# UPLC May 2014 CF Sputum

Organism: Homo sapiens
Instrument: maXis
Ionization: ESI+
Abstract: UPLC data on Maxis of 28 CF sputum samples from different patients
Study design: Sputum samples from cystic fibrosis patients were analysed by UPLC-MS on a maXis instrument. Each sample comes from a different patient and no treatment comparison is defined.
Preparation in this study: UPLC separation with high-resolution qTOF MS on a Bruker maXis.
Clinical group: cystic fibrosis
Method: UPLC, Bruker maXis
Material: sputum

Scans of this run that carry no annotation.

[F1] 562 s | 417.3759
peaks = [(417.373, 1.00), (415.328, 0.71), (305.138, 0.67), (329.192, 0.66), (415.206, 0.63), (360.239, 0.60), (146.982, 0.59), (316.184, 0.57), (377.213, 0.57), (204.106, 0.56), (130.997, 0.51), (195.098, 0.51), (247.153, 0.51), (399.281, 0.51), (265.134, 0.50), (293.124, 0.50), (299.152, 0.50), (341.165, 0.50)]

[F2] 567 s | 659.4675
peaks = [(659.461, 1.00), (599.444, 0.47), (226.951, 0.46), (607.402, 0.33), (545.407, 0.29), (657.333, 0.27), (656.522, 0.24), (448.248, 0.23), (655.514, 0.21), (401.286, 0.21), (657.426, 0.20), (181.078, 0.20), (158.967, 0.20), (253.160, 0.20), (548.317, 0.19), (551.336, 0.19), (382.291, 0.19), (515.401, 0.19)]

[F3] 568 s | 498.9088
peaks = [(226.955, 1.00), (496.318, 0.29), (158.960, 0.28), (362.926, 0.27), (181.092, 0.19), (193.090, 0.19), (294.937, 0.18), (460.228, 0.18), (141.088, 0.18), (255.119, 0.18), (253.100, 0.17), (228.964, 0.16), (266.145, 0.16), (348.179, 0.16), (403.400, 0.16), (417.373, 0.16), (440.227, 0.15), (496.556, 0.15)]

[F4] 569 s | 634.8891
peaks = [(226.951, 1.00), (430.910, 0.62), (632.417, 0.48), (362.920, 0.43), (223.208, 0.31), (294.939, 0.27), (409.239, 0.25), (487.415, 0.24), (573.509, 0.24), (235.127, 0.24), (572.428, 0.24), (121.058, 0.23), (294.141, 0.23), (632.470, 0.23), (184.079, 0.21), (322.145, 0.21), (362.155, 0.21), (587.628, 0.21)]

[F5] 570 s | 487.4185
peaks = [(485.375, 1.00), (226.949, 0.40), (277.139, 0.29), (307.148, 0.24), (158.968, 0.23), (326.291, 0.23), (279.145, 0.22), (98.108, 0.22), (354.727, 0.22), (418.286, 0.22), (149.011, 0.22), (165.086, 0.22), (123.048, 0.21), (245.103, 0.21), (269.287, 0.21), (133.103, 0.21), (375.354, 0.20), (240.925, 0.19)]

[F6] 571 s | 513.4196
peaks = [(513.413, 1.00), (511.402, 0.29), (256.257, 0.28), (511.347, 0.24), (241.101, 0.23), (176.051, 0.22), (158.962, 0.22), (266.135, 0.21), (248.753, 0.21), (312.314, 0.21), (275.278, 0.20), (282.992, 0.20), (219.148, 0.20), (226.952, 0.20), (283.268, 0.20), (179.103, 0.19), (317.206, 0.19), (242.065, 0.19)]

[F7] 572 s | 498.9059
peaks = [(226.951, 1.00), (158.960, 0.31), (497.280, 0.29), (496.503, 0.23), (497.379, 0.21), (186.021, 0.19), (212.237, 0.19), (144.103, 0.18), (195.104, 0.18), (433.316, 0.17), (172.124, 0.17), (443.391, 0.17), (166.972, 0.16), (320.879, 0.16), (359.858, 0.16), (433.407, 0.16), (263.137, 0.16), (176.979, 0.15)]

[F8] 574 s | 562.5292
peaks = [(256.264, 1.00), (562.522, 0.68), (284.293, 0.51), (559.389, 0.26), (226.950, 0.16), (257.275, 0.15), (181.086, 0.12), (349.188, 0.12), (524.318, 0.11), (257.200, 0.11), (265.156, 0.11), (205.122, 0.10), (515.703, 0.10), (158.963, 0.10), (423.893, 0.10), (125.011, 0.09), (313.869, 0.09), (124.993, 0.09)]

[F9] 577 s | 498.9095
peaks = [(226.951, 1.00), (158.961, 0.33), (123.043, 0.18), (323.134, 0.18), (289.136, 0.18), (137.062, 0.17), (481.223, 0.17), (165.858, 0.16), (315.184, 0.16), (411.221, 0.16), (362.928, 0.16), (408.306, 0.16), (451.296, 0.16), (140.076, 0.14), (363.208, 0.14), (415.396, 0.14), (467.314, 0.14), (294.935, 0.13)]

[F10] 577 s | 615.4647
peaks = [(615.474, 1.00), (555.375, 0.93), (104.107, 0.70), (613.548, 0.64), (556.382, 0.63), (613.436, 0.56), (525.465, 0.48), (349.196, 0.45), (613.462, 0.42), (284.275, 0.38), (179.101, 0.38), (544.407, 0.38), (275.156, 0.37), (325.167, 0.37), (427.363, 0.36), (312.307, 0.35), (501.327, 0.35), (307.180, 0.34)]

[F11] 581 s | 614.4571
peaks = [(555.376, 1.00), (614.464, 0.35), (104.103, 0.33), (556.381, 0.27), (566.123, 0.24), (154.056, 0.22), (611.459, 0.22), (203.003, 0.20), (198.137, 0.20), (555.688, 0.18), (303.137, 0.18), (361.258, 0.18), (287.168, 0.17), (362.836, 0.17), (70.970, 0.17), (333.168, 0.16), (611.543, 0.16), (551.300, 0.16)]

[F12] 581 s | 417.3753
peaks = [(221.122, 1.00), (239.948, 0.95), (417.379, 0.87), (298.292, 0.82), (359.254, 0.78), (197.077, 0.76), (401.298, 0.73), (253.840, 0.71), (136.090, 0.69), (237.110, 0.65), (327.182, 0.65), (375.184, 0.64), (375.308, 0.64), (146.984, 0.62), (207.068, 0.60), (211.059, 0.60), (313.326, 0.60), (229.003, 0.58)]

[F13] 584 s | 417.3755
peaks = [(361.238, 1.00), (163.112, 0.83), (278.183, 0.76), (205.156, 0.73), (261.099, 0.71), (153.043, 0.70), (192.074, 0.70), (146.984, 0.68), (235.124, 0.68), (404.678, 0.68), (123.040, 0.67), (221.119, 0.67), (279.115, 0.67), (415.230, 0.67), (169.080, 0.58), (242.180, 0.58), (357.245, 0.58), (261.070, 0.56)]

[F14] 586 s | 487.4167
peaks = [(487.412, 1.00), (485.395, 0.66), (485.346, 0.39), (485.359, 0.35), (342.216, 0.27), (218.131, 0.26), (401.382, 0.24), (265.108, 0.24), (123.044, 0.23), (351.163, 0.23), (485.244, 0.22), (359.364, 0.21), (367.281, 0.21), (375.247, 0.21), (402.203, 0.21), (389.347, 0.21), (333.136, 0.20), (349.263, 0.20)]

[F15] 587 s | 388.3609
peaks = [(136.016, 1.00), (313.193, 0.83), (96.135, 0.74), (158.963, 0.72), (178.986, 0.67), (331.186, 0.67), (167.838, 0.62), (203.108, 0.61), (180.180, 0.58), (333.241, 0.58), (158.065, 0.57), (195.985, 0.57), (261.163, 0.56), (203.057, 0.54), (123.081, 0.53), (171.069, 0.50), (359.277, 0.50), (341.186, 0.49)]

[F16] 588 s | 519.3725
peaks = [(407.240, 1.00), (408.244, 0.14), (517.442, 0.10), (517.298, 0.10), (295.116, 0.09), (516.360, 0.08), (517.369, 0.08), (409.240, 0.07), (516.428, 0.07), (516.448, 0.06), (207.266, 0.06), (221.077, 0.06), (408.284, 0.06), (188.164, 0.06), (263.151, 0.06), (501.376, 0.06), (277.100, 0.06), (306.010, 0.05)]

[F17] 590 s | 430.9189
peaks = [(226.950, 1.00), (158.964, 0.71), (429.245, 0.23), (396.828, 0.16), (201.233, 0.15), (429.311, 0.15), (373.311, 0.14), (163.076, 0.13), (159.966, 0.13), (375.200, 0.13), (275.156, 0.12), (388.189, 0.12), (277.188, 0.11), (319.174, 0.11), (263.200, 0.11), (283.032, 0.11), (365.173, 0.11), (228.963, 0.11)]

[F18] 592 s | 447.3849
peaks = [(445.337, 1.00), (445.229, 0.80), (379.212, 0.74), (447.391, 0.72), (370.286, 0.70), (178.997, 0.67), (397.800, 0.66), (190.068, 0.63), (232.091, 0.62), (445.295, 0.61), (247.203, 0.60), (265.201, 0.60), (393.095, 0.58), (321.209, 0.57), (337.191, 0.56), (107.963, 0.52), (149.096, 0.52), (221.072, 0.52)]

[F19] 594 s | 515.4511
peaks = [(407.238, 1.00), (512.338, 0.46), (513.429, 0.45), (457.375, 0.36), (337.166, 0.35), (116.057, 0.34), (316.096, 0.34), (159.077, 0.34), (176.225, 0.34), (156.134, 0.33), (363.139, 0.32), (142.944, 0.30), (419.182, 0.30), (269.976, 0.29), (407.306, 0.29), (458.417, 0.29), (295.141, 0.29), (431.360, 0.29)]

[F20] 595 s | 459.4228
peaks = [(457.398, 1.00), (457.248, 0.71), (443.345, 0.64), (457.413, 0.62), (435.865, 0.49), (137.050, 0.43), (255.046, 0.43), (162.883, 0.42), (372.221, 0.42), (444.299, 0.42), (403.299, 0.41), (428.132, 0.41), (193.080, 0.39), (333.122, 0.39), (361.285, 0.39), (446.372, 0.39), (457.359, 0.39), (205.085, 0.38)]

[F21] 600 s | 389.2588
peaks = [(387.232, 1.00), (152.044, 0.55), (296.331, 0.50), (277.188, 0.46), (359.194, 0.45), (387.263, 0.45), (331.187, 0.44), (341.197, 0.44), (343.231, 0.44), (131.970, 0.42), (123.038, 0.41), (215.114, 0.40), (255.058, 0.40), (259.120, 0.39), (373.165, 0.39), (386.976, 0.39), (195.178, 0.38), (261.182, 0.37)]

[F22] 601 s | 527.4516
peaks = [(527.450, 1.00), (443.382, 0.33), (525.285, 0.25), (226.960, 0.23), (251.145, 0.22), (303.161, 0.20), (469.289, 0.19), (235.094, 0.18), (525.424, 0.17), (295.155, 0.17), (469.431, 0.17), (347.150, 0.16), (183.176, 0.16), (190.051, 0.16), (257.098, 0.16), (446.969, 0.16), (350.847, 0.15), (505.981, 0.15)]

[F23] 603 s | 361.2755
peaks = [(158.964, 1.00), (159.967, 0.51), (303.234, 0.46), (105.071, 0.43), (313.200, 0.41), (90.977, 0.40), (305.221, 0.40), (123.043, 0.39), (273.184, 0.39), (184.012, 0.36), (359.227, 0.36), (305.127, 0.34), (197.119, 0.31), (193.084, 0.30), (272.166, 0.29), (275.159, 0.29), (115.033, 0.27), (106.089, 0.26)]

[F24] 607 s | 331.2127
peaks = [(331.209, 1.00), (283.157, 0.33), (104.992, 0.32), (176.075, 0.27), (175.069, 0.25), (98.987, 0.25), (122.056, 0.22), (263.127, 0.21), (264.261, 0.21), (265.043, 0.19), (329.193, 0.17), (273.103, 0.16), (273.159, 0.16), (284.118, 0.14), (240.266, 0.12), (266.249, 0.11), (160.150, 0.03)]

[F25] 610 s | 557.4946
peaks = [(557.488, 1.00), (555.465, 0.54), (555.546, 0.44), (216.927, 0.43), (554.374, 0.33), (555.369, 0.27), (555.328, 0.27), (555.410, 0.26), (175.142, 0.26), (347.318, 0.24), (158.967, 0.23), (192.074, 0.22), (427.269, 0.22), (438.260, 0.22), (191.061, 0.22), (207.974, 0.22), (171.051, 0.21), (269.123, 0.21)]

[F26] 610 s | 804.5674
peaks = [(184.076, 1.00), (226.950, 0.90), (802.576, 0.78), (621.480, 0.70), (745.480, 0.65), (801.528, 0.64), (801.618, 0.60), (261.221, 0.53), (801.577, 0.50), (263.108, 0.48), (353.164, 0.46), (722.542, 0.46), (361.259, 0.45), (472.911, 0.44), (712.523, 0.44), (181.086, 0.43), (250.305, 0.43), (263.201, 0.43)]

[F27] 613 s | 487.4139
peaks = [(349.185, 1.00), (158.965, 0.98), (485.382, 0.86), (260.925, 0.79), (235.091, 0.72), (127.078, 0.67), (342.223, 0.64), (317.278, 0.62), (263.211, 0.61), (373.058, 0.61), (485.448, 0.61), (485.465, 0.61), (390.109, 0.59), (381.260, 0.55), (331.266, 0.54), (249.149, 0.53), (390.729, 0.53), (391.335, 0.52)]

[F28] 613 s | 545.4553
peaks = [(545.456, 1.00), (543.471, 0.66), (487.414, 0.46), (135.006, 0.42), (205.162, 0.28), (379.340, 0.28), (337.195, 0.27), (218.122, 0.27), (459.399, 0.25), (132.849, 0.25), (177.177, 0.25), (351.067, 0.25), (457.392, 0.25), (193.084, 0.24), (419.207, 0.24), (191.108, 0.24), (303.162, 0.24), (477.280, 0.24)]

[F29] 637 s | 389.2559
peaks = [(387.225, 1.00), (386.349, 0.72), (273.136, 0.68), (319.186, 0.68), (303.196, 0.65), (164.088, 0.58), (331.201, 0.58), (333.190, 0.58), (387.345, 0.58), (109.106, 0.56), (195.006, 0.56), (359.134, 0.56), (302.148, 0.55), (289.268, 0.53), (261.143, 0.51), (207.140, 0.50), (248.900, 0.49), (387.074, 0.47)]

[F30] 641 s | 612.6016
peaks = [(226.948, 1.00), (270.980, 0.95), (158.961, 0.62), (610.505, 0.51), (283.126, 0.47), (237.116, 0.46), (130.162, 0.43), (317.196, 0.43), (609.945, 0.43), (108.060, 0.41), (339.331, 0.41), (415.400, 0.41), (417.360, 0.41), (251.132, 0.40), (469.350, 0.40), (153.058, 0.39), (609.319, 0.39), (549.038, 0.37)]
